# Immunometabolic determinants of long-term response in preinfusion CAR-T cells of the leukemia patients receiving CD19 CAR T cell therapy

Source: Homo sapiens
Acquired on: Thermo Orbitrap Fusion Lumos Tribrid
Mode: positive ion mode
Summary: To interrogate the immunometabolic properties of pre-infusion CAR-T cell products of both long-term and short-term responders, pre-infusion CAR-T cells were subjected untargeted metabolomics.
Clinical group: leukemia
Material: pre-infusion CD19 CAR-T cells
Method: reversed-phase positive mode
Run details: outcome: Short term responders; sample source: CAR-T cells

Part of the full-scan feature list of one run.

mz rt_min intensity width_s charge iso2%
158.961 0.04 7.5e6 3 1 -
186.956 0.04 2.1e6 3 - -
113.107 0.04 1.7e6 12 1 -
268.246 0.07 9.2e6 48 1 3
149.045 0.10 5.9e6 37 - -
167.055 0.10 3.8e6 37 - -
131.118 0.10 1.8e6 4 - -
151.024 0.10 1.4e6 36 - -
169.035 0.13 1.5e6 37 - -
171.138 0.14 1.5e6 48 - -
123.055 0.18 1.6e6 4 - -
124.052 0.19 1.8e6 7 - -
113.964 0.22 2.6e6 3 - -
131.118 0.23 3.0e6 8 - -
136.062 0.24 8.7e6 52 1 -
199.169 0.24 3.4e6 49 1 -
127.087 0.24 1.4e6 13 - -
123.055 0.25 2.2e6 5 - -
124.052 0.25 1.9e6 4 - -
123.055 0.30 2.2e6 2 - -
131.118 0.31 3.2e6 8 - -
124.052 0.40 2.5e6 12 - -
241.198 0.40 2.5e6 50 - -
123.055 0.40 2.5e6 8 - -
143.082 0.45 2.5e6 51 - -
124.052 0.52 2.4e6 5 1 -
113.964 0.53 1.5e6 6 - -
123.055 0.54 2.4e6 10 - -
124.052 0.60 2.6e6 6 - -
118.086 0.66 1.7e6 14 - -
371.101 0.68 6.1e7 54 - -
159.113 0.71 2.7e6 50 - -
123.055 0.72 2.5e6 17 - -
124.052 0.72 2.4e6 7 - -
132.998 0.76 1.6e6 2 - -
128.019 0.77 2.9e7 5 1 15
110.009 0.77 1.5e7 5 1 10
151.035 0.77 7.6e6 5 1 14
200.973 0.77 2.1e6 5 1 24
218.984 0.77 1.9e6 5 - -
146.030 0.77 1.5e6 5 1 12
245.230 0.79 2.8e6 31 1 -
105.003 0.81 4.8e6 5 1 -
125.986 0.81 2.1e6 5 - -
156.014 0.81 1.5e6 5 - -
131.118 0.82 3.5e6 28 - -
124.052 0.82 2.3e6 5 - -
272.944 0.86 5.0e6 3 1 12
408.919 0.86 4.1e6 3 1 -
612.882 0.86 3.7e6 3 1 -
680.869 0.86 3.7e6 3 1 -
748.857 0.86 3.6e6 3 1 -
816.844 0.86 3.6e6 3 1 -
884.831 0.86 3.4e6 2 1 14
544.895 0.86 3.4e6 3 1 -
476.907 0.86 3.0e6 3 1 -
340.932 0.86 2.7e6 3 1 -
204.957 0.86 1.5e6 4 - -
952.819 0.87 1.9e6 3 - -
288.922 0.87 1.4e6 3 - -
158.964 0.91 2.5e7 5 1 -
294.939 0.91 9.6e6 4 - -
221.151 0.91 1.8e6 6 - -
635.378 0.91 1.6e6 4 - -
226.952 0.92 1.3e8 5 1 1
702.864 0.92 3.5e7 4 1 4
362.927 0.92 3.2e7 4 1 2
770.851 0.92 3.0e7 4 1 -
566.889 0.92 3.0e7 4 1 3
838.838 0.92 3.0e7 4 1 5
634.876 0.92 2.9e7 4 1 -
906.826 0.92 2.0e7 4 1 -
974.813 0.92 1.4e7 4 1 -
393.083 0.92 1.1e7 6 1 18
668.870 0.92 9.2e6 3 1 -
1042.800 0.92 8.5e6 4 - -
736.858 0.92 8.3e6 3 - -
804.845 0.92 7.1e6 4 1 -
600.883 0.92 7.0e6 3 - -
872.832 0.92 5.7e6 4 - -
378.900 0.92 4.9e6 4 - -
940.819 0.92 4.8e6 4 - -
676.857 0.92 4.6e6 3 1 -
744.845 0.92 4.1e6 3 - -
710.851 0.92 4.0e6 3 1 -
642.863 0.92 3.5e6 3 - -
608.871 0.92 3.0e6 3 - -
1144.780 0.92 2.9e6 3 1 -
880.820 0.92 2.8e6 4 - -
1246.762 0.92 2.7e6 3 - -
669.372 0.92 2.2e6 3 - -
982.800 0.92 2.2e6 3 1 -
771.353 0.92 2.0e6 3 - -
990.787 0.92 2.0e6 3 - -
907.328 0.92 2.0e6 3 2 -
805.347 0.92 1.9e6 3 2 -
310.913 0.92 1.9e6 5 - -
1314.748 0.92 1.8e6 3 - -
1084.781 0.92 1.8e6 3 - -
839.340 0.92 1.8e6 3 - -
975.315 0.92 1.5e6 3 2 -
430.914 0.93 4.7e7 4 1 3
498.902 0.93 2.9e7 4 1 -
446.888 0.93 5.9e6 4 1 -
718.838 0.93 4.1e6 3 - -
786.825 0.93 4.0e6 3 - -
854.812 0.93 3.6e6 3 - -
514.875 0.93 3.5e6 4 - -
650.850 0.93 3.2e6 3 - -
582.863 0.93 3.2e6 4 - -
922.800 0.93 2.7e6 3 - -
242.926 0.94 1.2e7 5 - -
322.887 0.94 1.0e7 2 - -
594.837 0.94 9.1e6 2 - -
300.905 0.94 9.1e6 3 - -
526.849 0.94 8.4e6 2 - -
436.880 0.94 7.9e6 2 - -
692.835 0.94 7.4e6 2 - -
254.899 0.94 7.4e6 2 - -
232.918 0.94 7.4e6 3 - -
504.868 0.94 6.6e6 2 - -
624.848 0.94 6.4e6 2 - -
760.822 0.94 6.1e6 2 - -
368.892 0.94 4.0e6 2 - -
572.855 0.94 3.0e6 2 - -
186.912 0.94 2.7e6 2 - -
178.285 0.94 2.6e6 3 - -
374.858 0.94 1.7e6 2 - -
164.930 0.95 2.8e7 5 - -
420.885 0.95 1.1e7 2 - -
352.898 0.95 8.5e6 2 - -
488.873 0.95 7.8e6 2 - -
556.860 0.95 6.3e6 2 - -
422.882 0.95 3.7e6 2 - -
216.923 0.96 3.6e7 3 - -
261.088 0.96 2.6e7 2 1 5
283.070 0.96 1.6e7 2 - -
218.920 0.96 1.2e7 2 - -
219.083 0.96 5.9e6 2 - -
206.894 0.96 5.2e6 2 - -
175.119 0.96 5.1e6 3 - -
180.904 0.96 3.5e6 5 - -
299.044 0.96 3.1e6 2 - -
244.871 0.96 2.6e6 2 - -
208.891 0.96 2.5e6 3 - -
277.062 0.96 1.9e6 3 - -
302.829 0.96 1.7e6 2 - -
164.008 0.96 1.7e6 3 - -
207.972 0.96 1.6e6 3 - -
203.053 0.97 7.5e6 4 - -
239.106 0.97 8.2e6 3 1 -
432.694 0.97 2.5e6 2 - -
374.735 0.97 2.3e6 2 - -
490.653 0.97 1.7e6 2 - -
142.948 0.98 1.2e7 5 - -
256.821 0.98 6.6e6 2 - -
184.073 0.98 6.0e6 2 - -
222.889 0.98 5.3e6 4 - -
254.824 0.98 4.8e6 2 - -
280.847 0.98 4.4e6 3 - -
258.818 0.98 3.2e6 2 - -
372.738 0.98 2.9e6 2 - -
282.844 0.98 2.8e6 3 - -
314.780 0.98 2.7e6 2 - -
340.803 0.98 2.6e6 3 - -
338.806 0.98 2.6e6 3 - -
456.720 0.98 2.6e6 2 - -
398.762 0.98 2.4e6 3 - -
430.697 0.98 2.2e6 2 - -
196.865 0.98 2.2e6 2 - -
198.862 0.98 2.2e6 3 - -
342.848 0.98 2.1e6 2 - -
396.765 0.98 2.0e6 2 - -
224.886 0.98 1.8e6 3 - -
514.679 0.98 1.7e6 2 - -
284.889 0.98 1.6e6 3 - -
516.676 0.98 1.5e6 2 - -
458.718 0.98 1.5e6 2 - -
312.783 0.98 1.5e6 2 - -
454.723 0.98 1.4e6 2 - -
262.907 0.99 3.3e6 8 - -
205.068 1.03 8.0e6 3 1 -
148.060 1.03 6.6e6 2 1 -
130.050 1.03 2.3e6 6 - -
381.100 1.04 4.8e7 4 1 3
403.082 1.04 7.3e6 3 1 3
523.041 1.04 3.5e6 3 1 5
501.059 1.04 3.0e6 4 1 -
397.074 1.04 2.6e6 4 1 -
643.000 1.04 2.0e6 3 1 -
123.055 1.04 2.0e6 4 - -
162.112 1.04 1.9e6 4 - -
382.866 1.04 1.8e6 8 - -
258.110 1.04 1.8e6 4 - -
179.055 1.06 1.5e6 4 - -
118.086 1.07 5.3e6 5 1 -
131.118 1.07 2.4e6 4 - -
124.052 1.07 2.2e6 7 - -
123.055 1.08 2.2e6 2 - -
123.055 1.13 2.3e6 4 - -
